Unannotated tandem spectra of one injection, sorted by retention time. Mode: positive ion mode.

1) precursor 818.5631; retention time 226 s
818.5634:999 460.2570:670 323.2254:170 397.2631:61 755.5654:39 756.5740:34

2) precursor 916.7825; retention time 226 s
557.9443:999 558.4451:652 378.7911:463 557.4430:414 378.2896:360 737.6017:352 737.0995:195 379.2932:172

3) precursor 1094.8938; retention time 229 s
557.4427:999 736.5963:361 378.2891:246 915.7527:98 557.9431:86

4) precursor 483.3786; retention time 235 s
483.3771:999 474.8657:770 283.1750:176 133.0861:165 89.0616:150 195.0390:92 177.1119:90 340.2096:76 284.1818:71 466.3500:63 221.1389:62 348.7346:59 199.1273:47 466.3770:44 155.0996:33 57.0705:32 309.1849:32

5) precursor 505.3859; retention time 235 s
505.3854:999 496.8712:541 195.0381:264 445.2253:121 488.3593:111 89.0628:97 177.1100:84 196.0415:81 447.3713:61 445.2642:61 116.9697:54 341.3468:53 503.3281:48 385.3701:42 381.2833:42 342.3267:40 102.0686:29 133.0836:29 338.1913:26 311.2394:25 311.2568:25 311.1398:25 124.0806:24 117.9762:23 59.0611:22

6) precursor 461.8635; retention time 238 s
461.8670:999 453.3494:547 452.8474:342 318.6998:294 415.2469:216 177.1112:170 318.1977:168 133.0844:158 89.0631:131 57.0724:77 459.2831:76 85.1038:72 254.2917:56 71.0878:43 252.1705:37 221.1366:29 134.0918:27 87.0466:22

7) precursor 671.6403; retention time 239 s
336.3236:999 671.6457:864 319.2978:401 59.0611:62 277.2941:58 446.9579:55

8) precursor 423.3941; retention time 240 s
88.0771:999 423.3930:494 149.0249:98 195.0354:91 388.3240:50 406.3333:41

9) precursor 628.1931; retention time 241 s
371.1005:999 355.0682:779 628.1916:491 445.1168:271 223.0623:230 341.0185:196 281.0515:172 266.9977:170 429.0845:130 297.0814:90 611.1637:67 207.0321:52 593.1490:45 593.1677:45 389.1106:44

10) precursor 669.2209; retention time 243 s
669.2178:999 59.0620:193 548.9628:64 609.1108:38 607.1130:38 545.2654:36 195.0403:36 471.2803:34 521.3491:24 609.3477:13 545.2159:12 89.0605:10

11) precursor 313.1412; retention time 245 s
149.0226:999 91.0550:782 205.0836:180 118.0881:116 278.2190:98 296.2321:93 59.0642:61 193.1209:51 252.8947:47 269.0403:40

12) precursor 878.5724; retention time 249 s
878.5773:999 749.4216:286 693.3658:185 637.2999:151 581.2372:145 415.1826:106 471.2273:97 787.4842:87 731.4244:78 675.3479:65 527.2867:60 583.3829:58 619.2936:47 563.2109:41 563.2366:41 731.3998:37 527.3259:33 471.2577:31 693.3481:28 843.5419:25 731.4554:23 675.3652:23 527.3020:19 718.8134:16 267.1203:14 583.3420:14

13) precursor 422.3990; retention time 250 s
387.3211:999 405.3167:936 369.3415:854 327.0534:612 405.2608:413 116.0564:387 422.3983:261 379.3754:247 195.0392:236 88.0248:198 149.1318:155 263.1476:137 404.3849:128 116.0490:91 198.0788:60 135.1124:49 116.9649:46

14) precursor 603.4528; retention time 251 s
603.4484:999 415.3329:298 59.0633:76 195.0370:61 338.2928:55 545.3859:47 527.3910:46 545.4095:39 483.3441:37 527.3734:31 323.2288:24 423.3090:14

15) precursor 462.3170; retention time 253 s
59.0646:999 445.1112:857 427.3441:672 341.0166:600 165.0929:391 445.3822:172 147.0686:148 100.1129:142 100.1212:122 427.3099:84 81.0731:73

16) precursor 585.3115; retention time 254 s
195.0355:999 585.3117:160 116.9682:58

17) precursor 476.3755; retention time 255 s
476.3703:999 126.0202:695 459.2866:310 133.0884:278 171.1406:252 282.2014:162 227.2023:145 177.1176:64

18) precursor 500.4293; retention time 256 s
500.4322:999 100.1116:823 374.9662:611 440.2722:282 465.2867:261 447.2545:170 447.2829:142 442.2706:127 346.9297:113 55.0604:105 60.0620:62 83.0870:61 211.0003:59 324.2308:36

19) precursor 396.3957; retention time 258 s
149.0230:999 379.2124:516 59.0628:478 261.1440:106 309.0471:102 101.0599:94 113.1338:66 100.1133:66 261.1518:59 249.0780:57 379.3681:57 57.0714:51 121.0284:40

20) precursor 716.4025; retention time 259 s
699.3646:999 563.2811:780 119.0865:471 699.3920:387 601.5226:359 565.3099:348 395.2134:194 565.2952:174 285.1751:82 699.5234:64 565.2797:58

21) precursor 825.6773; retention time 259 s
541.3932:999 825.6758:665 808.6462:395 175.1330:97 233.1750:72

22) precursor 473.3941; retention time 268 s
59.0636:999 195.0342:692 279.1010:298 116.9646:249 237.0838:189 279.0822:158 413.2564:85

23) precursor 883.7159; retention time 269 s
599.4353:999 883.7160:743 866.6950:337 233.1745:66 175.1321:65 349.2571:48

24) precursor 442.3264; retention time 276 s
360.3261:999 104.9928:103 425.3186:44

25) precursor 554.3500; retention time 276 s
217.0176:999 554.3549:258 360.3223:71

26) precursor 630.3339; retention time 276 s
570.3146:999 630.3359:574 293.0056:218 232.9822:191 372.1021:112 293.2144:81 223.0645:74 311.0146:59 373.0959:43

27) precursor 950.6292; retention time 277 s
950.6328:999 259.1691:524 915.5920:142 859.5319:115 803.4677:100 841.5157:65 897.5804:40 747.4070:26 527.2946:25 639.4285:23

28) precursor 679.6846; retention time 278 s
340.3488:999 679.6847:986 339.3459:733 341.3510:690 341.0952:257 342.0979:231 338.3408:202 342.3553:172 59.0639:130 323.3236:123 322.3195:89 324.3293:81 305.3092:80 304.3188:46 303.3046:43

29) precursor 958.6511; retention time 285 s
621.3084:999 958.6396:438 565.2469:112 509.1845:100

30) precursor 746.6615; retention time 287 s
409.3294:999 184.0738:573 360.3212:356 605.5430:198 125.1067:75

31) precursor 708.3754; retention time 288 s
708.3760:999 621.3045:150 88.0773:109 509.1841:17 565.2431:16 335.1772:6

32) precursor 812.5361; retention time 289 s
812.5325:999 361.2755:685 337.2741:615 627.5360:448 777.4911:232 621.2982:219 638.3395:187 795.5135:130 184.0717:128 759.4963:127 373.2906:125 768.2395:102 623.5049:92 374.2783:89 311.2790:82 777.5287:77 391.2808:73 359.2621:70 627.3326:69 622.3126:69 622.3326:69 535.4791:64 311.2612:63 192.1413:58 669.4763:48 644.2625:47 207.9993:40 189.1660:38

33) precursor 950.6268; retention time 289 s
950.6323:999 621.3082:573 638.3355:180 821.4807:155 709.3573:132 765.4151:114 259.1685:88 691.3430:80 599.3564:80 803.4733:70 877.5107:70 565.2341:51 543.2942:51 897.5590:39 335.1785:31 509.1944:29 747.4096:27 747.4385:27 915.6055:27 565.2544:26 859.5284:24

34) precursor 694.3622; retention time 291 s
621.3065:999 579.5333:241 509.1832:161 565.2398:62 565.2618:57 677.4185:44

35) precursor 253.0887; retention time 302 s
195.0362:999 116.9680:762 59.0633:361 253.0912:94 134.9781:55 114.9532:40

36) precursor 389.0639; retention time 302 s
195.0362:999 116.9678:325 371.0549:177 389.0659:58 134.9788:49

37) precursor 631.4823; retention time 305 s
631.4796:999 443.3657:201 573.4305:127 555.4198:80 59.0633:77 195.0371:33 366.3336:30 572.3659:23 571.2957:22 253.0876:13 372.1008:13 518.0090:8

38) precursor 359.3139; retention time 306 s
342.0978:999 341.3116:426 239.0078:124 136.9270:117 165.0692:103 238.9971:93 247.0549:63 168.0947:52 71.0871:51 267.2654:49 59.0656:46

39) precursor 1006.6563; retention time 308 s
1006.6570:999 944.4631:209 623.5045:154 821.4538:104 765.3784:102 653.2723:101 635.2451:71 709.3340:54 709.3025:43 943.4415:42 653.2449:42 543.2642:41 675.3563:35 877.4940:34 599.3015:33 663.5068:33 365.9442:23 731.4072:22 527.2947:22 525.2472:22 691.3006:21 821.4962:21 581.2987:20 458.4144:18 946.4689:18 631.1969:17 259.1792:16 531.2302:16

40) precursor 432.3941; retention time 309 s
432.3924:999 415.3802:155 238.0851:112 415.3603:85 237.0835:76 196.0379:54 415.2191:53 358.3095:52 195.0364:46 344.2931:40 112.1088:39 415.2592:37 397.3650:24 373.3177:24 116.9665:23 117.9730:20 415.2385:12 182.1526:12 89.0604:12 133.0842:11 119.0881:10 72.0868:8 147.1212:7

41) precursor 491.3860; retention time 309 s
491.3817:999 456.3565:443 59.0632:429 195.0360:130 101.1122:70 100.1137:70 310.8867:62 199.1104:49

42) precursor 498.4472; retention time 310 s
372.9650:999 344.9489:342 201.1505:336 390.9737:260 399.2578:210 85.0298:206 360.9346:150 195.0327:147 463.1219:113 341.3072:97 189.1471:72 59.0640:61 100.1149:53 285.1975:44 60.0816:41

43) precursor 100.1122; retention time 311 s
55.0568:999 83.0874:679 100.1140:537

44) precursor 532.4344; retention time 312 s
532.4311:999 100.1127:496 195.0370:474 116.9665:108 515.4213:101 139.1107:52 497.4110:49 59.0636:26 341.2905:20 341.3140:20

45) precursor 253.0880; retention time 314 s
195.0361:999 116.9684:659 59.0628:404 253.0891:102 134.9785:52

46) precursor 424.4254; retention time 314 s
424.4215:999 59.0625:756 239.1504:356 407.3293:250 149.0237:142 230.2472:132 59.0767:116 407.2905:110 259.9708:70 165.0910:69 220.1465:65 133.0852:63 89.0605:62 195.0315:61 166.0924:56 219.8775:48 375.3254:42 165.1048:42

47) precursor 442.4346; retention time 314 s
59.0625:999 442.4351:904 165.0896:99 384.3105:48

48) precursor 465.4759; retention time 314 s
366.3756:999 100.1134:433 284.2986:250 465.4802:216 195.0366:183 59.0635:65 432.0892:64 83.0889:42

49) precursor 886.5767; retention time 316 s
701.5396:999 700.5384:140 699.5307:91 609.5208:85

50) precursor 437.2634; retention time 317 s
256.9656:999 437.2595:970 149.0239:828 59.0625:805 420.3259:772 150.0284:320 195.0355:292 316.9905:275 274.9721:149 100.1121:125 420.4133:123 59.0751:119 298.8827:103 276.1610:75 72.0860:63 71.0886:59 377.3181:58 128.1489:56 85.1030:55 338.0560:55 111.0910:47 232.9801:46

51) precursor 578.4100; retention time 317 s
195.0364:999 578.4123:160 116.9667:89

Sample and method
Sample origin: Mus musculus
Treatment: high-fat diet (54% kcal lard)
Material: sciatic nerve
Method: QTOF positive mode
Genotype: wild type
Strain: BL6 (C57BL/6J)
Time: 36 weeks of age
Title: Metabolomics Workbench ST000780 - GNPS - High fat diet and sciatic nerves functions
